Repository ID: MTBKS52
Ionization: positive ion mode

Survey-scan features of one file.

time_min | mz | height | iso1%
16.13 | 607.610 | 2.2e1 | -
16.13 | 549.535 | 2.1e1 | -
16.13 | 521.490 | 1.5e1 | -
16.13 | 725.685 | 7.1e0 | -
16.14 | 540.542 | 2.5e1 | -
16.14 | 103.961 | 2.3e1 | -
16.14 | 719.694 | 2.2e1 | -
16.14 | 551.535 | 1.8e1 | -
16.14 | 215.131 | 1.3e1 | -
16.15 | 182.970 | 2.9e1 | -
16.15 | 616.576 | 2.8e1 | -
16.15 | 528.550 | 1.2e1 | -
16.16 | 546.508 | 1.7e1 | -
16.16 | 110.023 | 1.1e1 | -
16.17 | 102.132 | 3.6e1 | -
16.17 | 648.648 | 3.5e1 | -
16.17 | 100.014 | 1.8e1 | -
16.17 | 523.506 | 1.7e1 | -
16.18 | 310.323 | 2.1e1 | -
16.18 | 669.623 | 1.1e1 | -
16.18 | 112.090 | 1.1e1 | -
16.19 | 140.998 | 3.2e1 | -
16.19 | 526.536 | 2.9e1 | -
16.19 | 548.523 | 2.9e1 | -
16.19 | 186.986 | 2.0e1 | -
16.19 | 635.645 | 2.0e1 | -
16.19 | 339.349 | 1.7e1 | -
16.19 | 105.956 | 1.5e1 | -
16.19 | 142.992 | 1.1e1 | -
16.19 | 697.631 | 1.0e1 | -
16.19 | 101.506 | 1.0e1 | -
16.19 | 574.535 | 2.7e1 | -
16.19 | 522.512 | 2.7e1 | -
16.19 | 512.527 | 2.6e1 | -
16.19 | 273.172 | 2.5e1 | -
16.19 | 182.196 | 2.2e1 | -
16.19 | 284.300 | 1.6e1 | -
16.19 | 393.313 | 1.1e1 | -
16.20 | 646.636 | 3.7e1 | -
16.20 | 554.560 | 3.1e1 | -
16.21 | 182.966 | 3.0e1 | -
16.21 | 524.523 | 2.9e1 | -
16.21 | 591.576 | 2.7e1 | -
16.21 | 644.620 | 2.6e1 | -
16.21 | 672.662 | 2.0e1 | -
16.21 | 520.485 | 1.8e1 | -
16.21 | 694.741 | 1.1e1 | -
16.22 | 562.547 | 3.3e1 | -
16.22 | 633.620 | 2.5e1 | -
16.22 | 927.247 | 1.8e1 | -
16.22 | 171.153 | 1.4e1 | -
16.22 | 575.423 | 1.2e1 | -
16.22 | 495.475 | 9.9e0 | -
16.23 | 621.615 | 2.7e1 | -
16.23 | 623.633 | 2.6e1 | -
16.23 | 551.539 | 2.4e1 | -
16.23 | 577.555 | 2.4e1 | -
16.23 | 579.564 | 2.3e1 | -
16.23 | 674.663 | 2.1e1 | -
16.23 | 549.516 | 1.8e1 | -
16.23 | 391.289 | 1.5e1 | -
16.23 | 689.578 | 9.1e0 | -
16.24 | 630.604 | 2.8e1 | -
16.24 | 647.649 | 2.3e1 | -
16.24 | 482.476 | 1.7e1 | -
16.24 | 564.553 | 3.9e1 | -
16.24 | 243.889 | 3.4e1 | -
16.24 | 607.601 | 2.5e1 | -
16.24 | 510.502 | 2.3e1 | -
16.24 | 399.309 | 1.2e1 | -
16.25 | 146.986 | 3.9e1 | -
16.25 | 620.623 | 3.8e1 | -
16.25 | 672.647 | 2.4e1 | -
16.25 | 605.592 | 2.0e1 | -
16.25 | 661.627 | 2.0e1 | -
16.25 | 535.498 | 1.9e1 | -
16.25 | 112.088 | 9.7e0 | -
16.25 | 183.200 | 4.1e0 | -
16.26 | 575.542 | 2.7e1 | -
16.26 | 186.983 | 2.0e1 | -
16.26 | 691.698 | 1.5e1 | -
16.26 | 102.091 | 1.4e1 | -
16.27 | 688.684 | 2.9e1 | -
16.27 | 384.352 | 1.6e1 | -
16.27 | 138.980 | 1.2e1 | -
16.27 | 301.156 | 9.2e0 | -
16.27 | 929.238 | 8.1e0 | -
16.28 | 652.668 | 2.9e1 | -
16.28 | 524.533 | 2.5e1 | -
16.28 | 651.657 | 2.1e1 | -
16.28 | 670.637 | 2.0e1 | -
16.28 | 587.532 | 1.3e1 | -
16.28 | 105.959 | 1.1e1 | -
16.28 | 693.686 | 1.1e1 | -
16.29 | 243.886 | 2.9e1 | -
16.29 | 615.570 | 2.3e1 | -
16.29 | 339.349 | 1.9e1 | -
16.29 | 563.535 | 1.7e1 | -
16.30 | 102.128 | 2.5e1 | -
16.30 | 140.999 | 2.3e1 | -
16.30 | 588.553 | 2.2e1 | -
16.30 | 656.617 | 2.2e1 | -
16.30 | 698.670 | 1.8e1 | -
16.30 | 650.659 | 2.4e1 | -
16.30 | 678.679 | 2.4e1 | -
16.31 | 149.936 | 1.2e1 | -
16.31 | 521.483 | 1.2e1 | -
16.31 | 171.155 | 1.1e1 | -
16.31 | 105.959 | 1.1e1 | -
16.32 | 596.614 | 3.2e1 | -
16.32 | 223.990 | 1.7e1 | -
16.32 | 355.281 | 1.0e1 | -
16.32 | 142.101 | 8.6e0 | -
16.33 | 686.663 | 1.6e1 | -
16.33 | 149.026 | 1.1e1 | -
16.33 | 729.669 | 8.9e0 | -
16.33 | 100.016 | 7.1e0 | -
16.34 | 554.575 | 2.7e1 | -
16.34 | 547.512 | 1.7e1 | -
16.34 | 115.968 | 7.1e0 | -
16.35 | 658.638 | 2.7e1 | -
16.35 | 630.591 | 2.6e1 | -
16.35 | 526.544 | 2.2e1 | -
16.35 | 141.991 | 1.8e1 | -
16.35 | 568.594 | 3.5e1 | -
16.35 | 679.678 | 2.3e1 | -
16.35 | 561.521 | 1.9e1 | -
16.35 | 617.574 | 1.7e1 | -
16.35 | 703.709 | 9.1e0 | -
16.36 | 590.569 | 3.2e1 | -
16.36 | 700.665 | 1.3e1 | -
16.36 | 627.560 | 1.1e1 | -
16.37 | 143.961 | 2.5e1 | -
16.37 | 574.528 | 2.0e1 | -
16.37 | 186.982 | 1.4e1 | -
16.37 | 105.962 | 1.3e1 | -
16.38 | 578.575 | 3.3e1 | -
16.38 | 562.541 | 2.8e1 | -
16.38 | 636.655 | 2.6e1 | -
16.38 | 581.582 | 2.5e1 | -
16.38 | 623.624 | 2.5e1 | -
16.38 | 577.548 | 2.4e1 | -
16.38 | 650.671 | 2.4e1 | -
16.38 | 676.682 | 2.3e1 | -
16.38 | 545.487 | 1.0e1 | -
16.39 | 564.547 | 3.6e1 | -
16.39 | 613.189 | 1.8e1 | -
16.39 | 656.598 | 1.8e1 | -
16.39 | 145.959 | 1.2e1 | -
16.39 | 113.017 | 1.1e1 | -
16.40 | 645.578 | 1.9e1 | -
16.40 | 691.684 | 1.2e1 | -
16.40 | 142.099 | 1.0e1 | -
16.40 | 788.610 | 9.1e0 | -
16.40 | 707.482 | 7.1e0 | -
16.40 | 101.508 | 6.4e0 | -
16.41 | 273.179 | 3.1e1 | -
16.41 | 576.555 | 2.8e1 | -
16.41 | 522.500 | 2.4e1 | -
16.41 | 563.540 | 2.2e1 | -
16.41 | 560.523 | 2.0e1 | -
16.41 | 112.092 | 1.8e1 | -
16.41 | 672.643 | 1.6e1 | -
16.41 | 129.995 | 1.0e1 | -
16.41 | 568.577 | 3.4e1 | -
16.41 | 657.598 | 2.1e1 | -
16.41 | 583.594 | 2.0e1 | -
16.41 | 663.674 | 1.5e1 | -
16.41 | 157.088 | 9.1e0 | -
16.42 | 544.491 | 8.1e0 | -
16.42 | 142.993 | 8.0e0 | -
16.43 | 622.638 | 3.5e1 | -
16.43 | 538.532 | 3.2e1 | -
16.43 | 647.621 | 2.3e1 | -
16.43 | 698.644 | 1.9e1 | -
16.43 | 215.132 | 1.7e1 | -
16.44 | 588.555 | 3.1e1 | -
16.44 | 591.578 | 2.9e1 | -
16.44 | 526.538 | 2.4e1 | -
16.44 | 102.087 | 1.7e1 | -
16.44 | 111.520 | 1.6e1 | -
16.44 | 570.583 | 1.5e1 | -
16.44 | 708.699 | 1.5e1 | -
16.44 | 173.080 | 9.1e0 | -
16.45 | 146.987 | 3.6e1 | -
16.45 | 136.028 | 1.2e1 | -
16.45 | 443.336 | 1.1e1 | -
16.46 | 660.636 | 2.9e1 | -
16.46 | 576.544 | 2.8e1 | -
16.46 | 569.577 | 1.4e1 | -
16.46 | 112.081 | 1.0e1 | -
16.46 | 548.534 | 2.7e1 | -
16.46 | 633.604 | 2.5e1 | -
16.46 | 140.997 | 1.8e1 | -
16.46 | 669.595 | 1.2e1 | -
16.46 | 186.989 | 1.2e1 | -
16.46 | 110.021 | 6.1e0 | -
16.47 | 618.603 | 3.4e1 | -
16.47 | 552.548 | 3.2e1 | -
16.47 | 616.583 | 2.7e1 | -
